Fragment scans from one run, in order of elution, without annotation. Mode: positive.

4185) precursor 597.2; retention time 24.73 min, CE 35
(175.2, 44); (195.1, 14); (212.9, 17); (224.5, 22); (226.2, 56); (235.9, 26); (279.5, 21); (305.4, 13); (321.9, 13); (328.9, 22); (337.1, 33); (340.6, 15); (341.3, 45); (349.4, 100); (351.2, 23); (366.4, 46); (368.1, 49); (384.3, 36); (385.6, 38); (389.0, 31); (398.5, 43); (411.9, 41); (415.1, 22); (421.2, 45); (425.6, 17); (430.2, 15); (434.3, 49); (435.3, 77); (436.5, 9); (466.3, 74); (537.5, 21); (553.2, 29); (564.0, 19); (579.3, 20); (582.7, 51)

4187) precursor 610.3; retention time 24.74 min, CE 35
(174.1, 3); (192.2, 2); (195.1, 17); (196.2, 2); (204.2, 1); (215.2, 1); (224.3, 2); (236.1, 9); (333.2, 1); (334.2, 1); (336.2, 2); (337.3, 2); (348.3, 2); (353.2, 1); (354.2, 1); (365.2, 13); (366.2, 5); (367.6, 1); (368.2, 10); (369.3, 2); (380.2, 2); (397.2, 97); (398.3, 24); (404.2, 2); (413.3, 2); (434.1, 3); (435.4, 2); (436.1, 13); (437.3, 3); (448.2, 100); (449.2, 22); (560.3, 1); (577.3, 24); (578.3, 8); (591.2, 2); (592.2, 3)

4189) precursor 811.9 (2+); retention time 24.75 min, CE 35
(308.3, 4); (422.3, 2); (539.3, 2); (612.0, 3); (657.8, 3); (666.2, 16); (666.9, 23); (671.6, 2); (680.2, 55); (680.9, 56); (682.0, 2); (723.1, 28); (724.0, 5); (728.1, 6); (728.9, 3); (736.7, 63); (737.4, 100); (738.4, 3); (780.2, 2); (788.4, 12); (789.1, 16); (793.6, 9); (794.4, 8); (994.3, 3); (995.4, 4); (996.4, 4); (1065.4, 4); (1066.4, 10); (1067.4, 8); (1164.5, 9); (1165.5, 21); (1166.5, 18); (1167.6, 5); (1221.4, 5); (1222.5, 11); (1223.5, 13)

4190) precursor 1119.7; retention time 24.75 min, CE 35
(616.6, 100); (641.8, 58); (660.0, 54); (823.9, 92); (853.5, 68)

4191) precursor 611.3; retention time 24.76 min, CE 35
(174.2, 3); (175.2, 2); (192.1, 2); (195.1, 17); (196.1, 8); (224.2, 2); (236.2, 7); (237.1, 4); (336.3, 2); (337.3, 2); (349.3, 2); (365.2, 6); (366.3, 14); (367.3, 4); (368.2, 7); (369.2, 11); (380.3, 2); (381.3, 2); (397.3, 41); (398.3, 100); (399.3, 17); (414.3, 2); (434.2, 2); (435.3, 3); (436.2, 7); (437.1, 12); (438.2, 2); (448.2, 42); (449.2, 92); (450.2, 19); (561.3, 2); (577.6, 3); (578.2, 30); (579.3, 7); (592.3, 3); (593.2, 3)

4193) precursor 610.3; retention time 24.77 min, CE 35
(174.2, 3); (192.1, 2); (195.1, 18); (196.1, 2); (215.1, 1); (224.2, 3); (236.2, 10); (336.1, 2); (337.2, 2); (348.3, 3); (354.2, 1); (365.2, 15); (366.2, 4); (367.6, 2); (368.2, 11); (369.2, 2); (380.3, 1); (397.2, 100); (398.2, 24); (404.2, 1); (413.3, 2); (434.2, 3); (435.5, 2); (436.2, 14); (437.2, 3); (448.2, 96); (449.2, 22); (560.2, 2); (577.2, 25); (578.2, 8); (591.3, 3); (592.2, 3)

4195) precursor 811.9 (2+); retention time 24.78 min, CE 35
(308.2, 2); (439.2, 3); (456.2, 3); (538.2, 2); (611.7, 2); (666.2, 22); (666.9, 12); (672.0, 2); (680.2, 67); (681.0, 35); (723.1, 24); (724.0, 2); (727.8, 4); (728.5, 8); (736.7, 100); (737.4, 58); (788.5, 25); (789.4, 3); (793.6, 12); (794.4, 4); (994.3, 4); (995.4, 4); (1065.4, 6); (1066.4, 11); (1067.5, 4); (1137.5, 2); (1164.5, 10); (1165.5, 26); (1166.5, 10); (1167.4, 2); (1182.6, 2); (1221.5, 5); (1222.5, 14); (1223.5, 8); (1224.5, 2); (1359.6, 2)

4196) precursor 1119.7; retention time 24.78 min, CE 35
(605.1, 69); (665.2, 57); (777.1, 18); (781.2, 53); (842.2, 54); (928.7, 87); (957.2, 100); (1060.7, 54)

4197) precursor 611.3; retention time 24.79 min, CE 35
(174.1, 3); (175.2, 2); (192.2, 2); (195.1, 14); (196.2, 6); (224.2, 2); (225.1, 2); (236.1, 9); (237.2, 5); (334.2, 2); (336.3, 1); (337.3, 2); (349.3, 2); (365.3, 6); (366.3, 11); (367.3, 3); (368.3, 5); (369.2, 8); (381.2, 2); (397.2, 38); (398.2, 92); (399.2, 13); (405.2, 2); (435.3, 2); (436.2, 6); (437.2, 12); (438.2, 3); (448.2, 38); (449.2, 100); (450.2, 14); (561.3, 2); (578.2, 32); (579.2, 7); (581.2, 2); (592.3, 3); (593.3, 3)

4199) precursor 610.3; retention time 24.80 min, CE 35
(174.2, 4); (192.3, 2); (195.2, 18); (196.2, 2); (204.2, 1); (224.2, 3); (236.2, 9); (336.2, 2); (337.2, 2); (348.2, 3); (354.4, 2); (365.2, 13); (366.3, 6); (368.3, 11); (369.3, 2); (380.3, 3); (397.2, 100); (398.3, 23); (404.2, 2); (413.3, 1); (434.2, 3); (435.1, 1); (436.2, 13); (437.2, 3); (448.1, 95); (449.2, 22); (577.2, 22); (578.2, 9); (591.2, 2); (592.1, 3); (593.3, 1)

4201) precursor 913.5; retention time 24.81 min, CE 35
(371.7, 39); (483.4, 17); (501.7, 14); (595.6, 53); (647.5, 23); (661.1, 14); (687.2, 17); (732.8, 67); (749.1, 64); (764.4, 43); (820.3, 68); (847.0, 37); (853.1, 98); (867.9, 100); (877.1, 34); (881.1, 46); (895.3, 60)

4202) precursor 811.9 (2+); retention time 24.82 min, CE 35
(308.2, 4); (456.3, 1); (657.6, 2); (666.5, 24); (667.4, 3); (672.1, 2); (680.2, 55); (681.0, 22); (682.1, 2); (715.1, 1); (723.1, 22); (727.8, 4); (728.6, 6); (736.4, 14); (737.0, 100); (738.0, 10); (780.1, 1); (788.3, 12); (789.0, 9); (793.6, 8); (794.4, 3); (994.4, 3); (995.4, 4); (996.4, 2); (1065.5, 6); (1066.4, 8); (1067.6, 3); (1137.6, 1); (1164.6, 9); (1165.5, 19); (1166.4, 9); (1167.5, 2); (1221.6, 5); (1222.5, 10); (1223.5, 6); (1359.5, 1)

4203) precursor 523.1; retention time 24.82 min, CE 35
(347.1, 100)

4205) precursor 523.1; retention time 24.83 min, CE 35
(347.1, 100)

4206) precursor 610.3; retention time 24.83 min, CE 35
(174.3, 3); (192.2, 3); (195.1, 16); (196.2, 2); (204.3, 1); (224.3, 3); (236.1, 9); (237.1, 1); (242.1, 1); (336.3, 3); (337.2, 1); (348.3, 3); (353.2, 1); (365.2, 14); (366.2, 6); (368.2, 10); (369.3, 2); (380.3, 2); (397.2, 96); (398.2, 24); (404.2, 2); (413.2, 1); (434.2, 4); (436.1, 12); (437.1, 3); (448.2, 100); (449.3, 19); (560.1, 2); (577.2, 22); (578.2, 8); (591.2, 2); (592.3, 3)

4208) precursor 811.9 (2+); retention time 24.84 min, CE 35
(308.3, 3); (439.1, 3); (456.2, 2); (538.1, 2); (657.9, 2); (665.6, 4); (666.3, 12); (667.0, 11); (671.6, 2); (680.2, 54); (681.0, 30); (722.8, 13); (723.5, 9); (727.5, 2); (728.2, 3); (728.8, 2); (736.9, 100); (737.9, 12); (764.7, 2); (788.3, 10); (789.1, 14); (793.2, 3); (794.0, 7); (994.4, 2); (995.4, 3); (996.4, 2); (1065.4, 4); (1066.4, 9); (1067.4, 3); (1164.4, 8); (1165.5, 18); (1166.5, 10); (1167.6, 2); (1221.4, 5); (1222.5, 9); (1223.6, 5)

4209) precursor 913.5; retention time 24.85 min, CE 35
(326.3, 27); (469.2, 14); (547.4, 19); (565.4, 21); (701.1, 13); (737.5, 32); (784.8, 100); (799.6, 25); (863.2, 22); (876.7, 32); (882.1, 14); (888.0, 56); (890.8, 59); (894.9, 92)

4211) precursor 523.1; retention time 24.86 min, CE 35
(347.1, 100)

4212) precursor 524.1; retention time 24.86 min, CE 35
(347.2, 100); (348.1, 100)

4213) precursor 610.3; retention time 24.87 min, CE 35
(174.2, 3); (192.1, 2); (195.1, 18); (196.1, 1); (204.1, 1); (224.2, 2); (236.1, 9); (333.3, 1); (336.2, 3); (348.3, 3); (354.2, 1); (365.2, 15); (366.2, 5); (368.2, 10); (369.3, 2); (380.3, 2); (397.2, 99); (398.3, 22); (404.1, 1); (413.3, 2); (434.3, 3); (436.1, 16); (437.2, 2); (448.1, 100); (449.2, 21); (560.2, 2); (577.2, 22); (578.3, 9); (591.2, 2); (592.2, 3)

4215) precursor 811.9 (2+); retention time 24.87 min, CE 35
(308.2, 4); (439.2, 2); (456.3, 2); (658.1, 3); (666.2, 23); (667.1, 11); (672.0, 3); (680.2, 62); (681.0, 38); (714.5, 2); (723.0, 25); (723.9, 2); (727.7, 5); (728.6, 7); (736.7, 100); (737.5, 58); (780.4, 2); (781.4, 2); (788.5, 22); (789.4, 3); (793.6, 10); (794.6, 4); (994.4, 2); (995.4, 5); (996.4, 3); (1065.4, 6); (1066.4, 11); (1067.4, 4); (1164.4, 11); (1165.4, 26); (1166.4, 13); (1167.5, 3); (1221.6, 8); (1222.5, 12); (1223.5, 5); (1359.5, 3)

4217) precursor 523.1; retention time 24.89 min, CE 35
(347.1, 100)

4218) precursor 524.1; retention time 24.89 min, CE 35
(347.1, 100); (348.1, 58)

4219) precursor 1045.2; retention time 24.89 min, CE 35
(377.8, 17); (551.3, 100); (553.5, 52); (624.0, 18); (704.7, 82); (745.4, 40); (868.1, 25); (908.8, 43); (924.9, 72); (926.1, 34); (1028.6, 20)

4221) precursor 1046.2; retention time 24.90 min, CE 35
(506.3, 20); (510.1, 56); (869.5, 23); (899.3, 34); (953.6, 100); (971.5, 49); (981.3, 42); (1017.4, 87); (1028.2, 41)

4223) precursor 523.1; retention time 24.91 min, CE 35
(347.1, 100)

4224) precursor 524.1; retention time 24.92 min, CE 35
(347.1, 100); (348.1, 99)

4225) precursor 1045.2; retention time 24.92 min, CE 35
(916.3, 100); (989.6, 63); (1016.9, 97)

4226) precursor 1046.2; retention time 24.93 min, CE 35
(484.4, 31); (933.5, 100); (978.2, 44); (1001.9, 34); (1010.2, 31)

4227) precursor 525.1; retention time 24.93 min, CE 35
(347.1, 65); (348.1, 88); (349.1, 100)

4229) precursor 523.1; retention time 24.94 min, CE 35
(347.1, 100)

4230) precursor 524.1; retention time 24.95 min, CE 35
(347.1, 100); (348.1, 64)

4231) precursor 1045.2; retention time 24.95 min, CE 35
(617.3, 100); (748.2, 65)

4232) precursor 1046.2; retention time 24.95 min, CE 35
(370.2, 17); (524.3, 18); (988.8, 100); (998.7, 44); (1014.4, 32); (1027.9, 21)

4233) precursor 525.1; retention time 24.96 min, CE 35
(347.1, 60); (348.2, 78); (349.1, 100)

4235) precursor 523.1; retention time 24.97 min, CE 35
(347.1, 100)

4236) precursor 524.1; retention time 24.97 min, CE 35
(347.1, 100); (348.1, 66)

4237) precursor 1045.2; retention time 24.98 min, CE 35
(833.7, 50); (868.3, 30); (924.8, 45); (985.0, 84); (995.8, 28); (996.5, 100); (1027.7, 20)

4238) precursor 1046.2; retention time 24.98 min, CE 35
(851.9, 52); (977.2, 100); (1006.6, 77)

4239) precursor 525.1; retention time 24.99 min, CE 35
(347.1, 55); (348.1, 100); (349.1, 58)

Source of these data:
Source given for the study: Spinacia oleracea
Mass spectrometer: LTQ-FT (Thermo Fisher Scientific)
Sample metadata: tissue: leaf; treatment: UV cut film; cultivar: Kanaji; organism: Spinacia oleracea
